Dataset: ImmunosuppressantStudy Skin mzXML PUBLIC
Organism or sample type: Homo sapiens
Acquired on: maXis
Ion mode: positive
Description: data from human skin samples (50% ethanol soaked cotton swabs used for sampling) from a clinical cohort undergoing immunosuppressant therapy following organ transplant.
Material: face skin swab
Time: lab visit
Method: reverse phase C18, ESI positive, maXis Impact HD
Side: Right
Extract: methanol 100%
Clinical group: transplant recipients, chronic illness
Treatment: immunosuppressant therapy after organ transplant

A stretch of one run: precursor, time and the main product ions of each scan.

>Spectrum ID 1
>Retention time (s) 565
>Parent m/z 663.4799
m/e       Abund
663.480   68
661.495   22
661.453   6
660.485   5
498.387   5
497.382   18
495.267   5
368.009   4
354.343   7
348.227   4
337.200   5
312.299   18
311.294   76
310.281   39
309.337   4
309.279   100
307.263   6
283.263   11
282.260   6
255.233   4
249.108   4
243.207   4
241.215   9
227.200   7
173.091   4
163.154   4
153.093   4
151.111   4
148.009   4
137.132   4
133.105   4
123.124   4
111.081   4
105.065   4
102.090   4
85.104    4

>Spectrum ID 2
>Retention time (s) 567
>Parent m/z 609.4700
m/e       Abund
609.469   100
607.456   10
521.307   5
379.283   4
369.179   4
327.191   6
311.295   11
310.131   5
299.159   12
284.268   6
284.241   5
283.262   22
281.071   4
270.135   4
267.269   4
255.230   8
255.120   5
241.163   3
231.059   4
224.140   5
223.101   4
221.148   4
219.068   4
218.081   4
206.050   4
203.134   4
196.103   4
193.122   4
187.160   4
185.131   4
157.099   4
151.114   4
149.136   3
145.121   4
119.091   4
111.118   4

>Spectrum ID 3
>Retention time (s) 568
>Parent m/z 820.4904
m/e       Abund
820.485   6
818.615   6
817.556   6
480.250   5
477.272   5
456.234   6
455.232   17
454.238   45
453.234   100
436.226   7
435.226   15
409.228   9
327.257   8
309.283   7
301.039   12
287.047   5
286.046   6
285.046   36
284.031   15
283.031   35
267.037   13
255.230   9
228.203   5
227.202   15
203.133   5
199.172   5
195.051   6
191.075   8
177.113   10
169.037   5
165.058   5
148.051   6
147.048   16
145.072   6
133.086   12
77.006    7

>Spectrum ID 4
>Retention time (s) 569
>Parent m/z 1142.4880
m/e       Abund
1142.487  20
1140.986  16
1140.011  12
558.340   10
373.077   11
355.069   19
309.184   11
299.065   12
295.159   16
281.125   13
251.131   75
239.094   35
233.120   25
231.140   10
225.044   18
224.063   12
223.156   10
221.140   19
208.110   22
207.106   100
191.072   28
189.093   42
177.114   54
167.058   21
165.060   13
164.082   11
163.080   38
159.104   12
148.050   19
147.049   91
145.069   23
134.090   17
133.088   75
119.054   63
89.061    52
75.026    10

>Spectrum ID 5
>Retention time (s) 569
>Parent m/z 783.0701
m/e       Abund
781.421   100
779.517   5
501.282   3
455.231   3
444.292   3
443.271   3
429.285   2
395.389   3
371.238   3
319.186   3
281.248   4
259.115   3
255.233   5
250.098   2
233.176   3
232.201   4
231.195   4
227.201   5
225.038   2
214.153   5
191.103   2
175.133   4
173.155   15
151.113   3
150.105   3
147.047   3
133.085   3
117.093   4

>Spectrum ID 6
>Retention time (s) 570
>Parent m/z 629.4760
m/e       Abund
629.473   31
626.517   3
361.214   2
348.222   3
347.219   11
345.202   8
335.176   5
329.158   2
321.171   2
319.218   3
319.183   3
318.178   22
317.173   100
309.283   2
305.165   2
263.161   2
210.124   2
199.171   4
195.100   3
177.092   2
154.098   3
151.112   2
135.081   3
132.988   2
125.101   2
111.046   2

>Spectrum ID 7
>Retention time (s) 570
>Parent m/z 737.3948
m/e       Abund
737.393   100
735.572   2
735.454   4
734.563   5
733.565   2
689.536   2
610.362   2
523.274   2
455.234   4
454.246   4
447.293   3
431.180   2
411.359   2
312.295   2
299.062   3
287.164   2
287.047   3
286.048   3
285.030   5
281.246   4
268.244   2
262.912   2
255.233   4
233.076   2
227.198   5
225.185   2
223.141   2
167.149   2
150.059   2
146.060   2
135.083   2
133.082   2
127.120   2
125.096   2
117.096   2
87.044    3

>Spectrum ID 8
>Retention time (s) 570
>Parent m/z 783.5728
m/e       Abund
781.578   29
781.420   100
780.595   7
659.476   6
636.434   5
549.436   7
501.281   6
499.274   5
485.278   6
445.320   6
444.287   5
429.284   9
311.217   5
309.227   6
255.232   9
249.154   5
239.104   7
233.179   6
231.197   11
174.157   6
173.156   31
151.109   6
147.048   6
118.096   5
117.092   7
115.112   16

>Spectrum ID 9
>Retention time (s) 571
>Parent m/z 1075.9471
m/e       Abund
694.494   22
693.492   24
469.280   30
427.238   16
409.198   15
403.194   12
355.071   21
252.132   14
251.129   83
249.153   13
239.098   28
233.121   21
227.199   17
223.061   19
208.109   23
207.105   100
205.128   14
195.051   16
191.076   19
189.095   28
177.113   59
167.054   19
165.062   19
163.079   94
159.103   14
149.045   13
148.049   14
147.049   86
145.069   31
134.090   18
133.087   100
122.054   12
119.053   84
115.079   12
89.062    58
77.009    14

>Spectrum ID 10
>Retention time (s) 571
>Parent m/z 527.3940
m/e       Abund
525.409   6
525.327   6
525.310   5
524.603   9
524.439   12
524.379   8
328.256   36
327.254   100
255.124   8
201.150   9
199.170   5
181.121   7
179.045   8
159.120   7
149.133   7
144.101   7
124.096   7
119.087   9
114.949   7
99.120    10
91.050    6

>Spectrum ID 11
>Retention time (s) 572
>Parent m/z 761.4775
m/e       Abund
759.566   11
758.529   6
695.492   10
694.492   67
693.491   100
693.419   5
549.374   14
528.397   11
527.394   18
474.285   6
359.033   5
357.066   7
356.070   6
355.068   9
341.033   5
328.259   14
327.254   41
327.190   5
311.296   7
299.060   15
279.157   5
255.232   9
239.156   6
228.207   8
227.201   5
225.044   8
224.063   5
223.064   8
201.147   7
175.134   6
175.100   5
167.057   11
163.073   5
139.075   7
133.091   7
87.068    5

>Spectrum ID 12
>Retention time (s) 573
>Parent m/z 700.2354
m/e       Abund
698.448   9
697.544   13
429.089   26
417.261   10
401.234   10
373.081   25
372.103   8
371.102   10
363.251   13
361.026   14
360.031   18
359.028   46
357.071   40
356.069   38
355.070   100
341.019   15
339.038   7
319.188   11
303.019   16
301.062   12
300.060   19
299.060   43
298.078   16
297.079   11
286.010   7
285.012   41
283.259   7
281.050   17
268.981   8
267.000   10
249.147   7
225.046   26
224.068   17
223.064   40
167.056   12
133.089   16
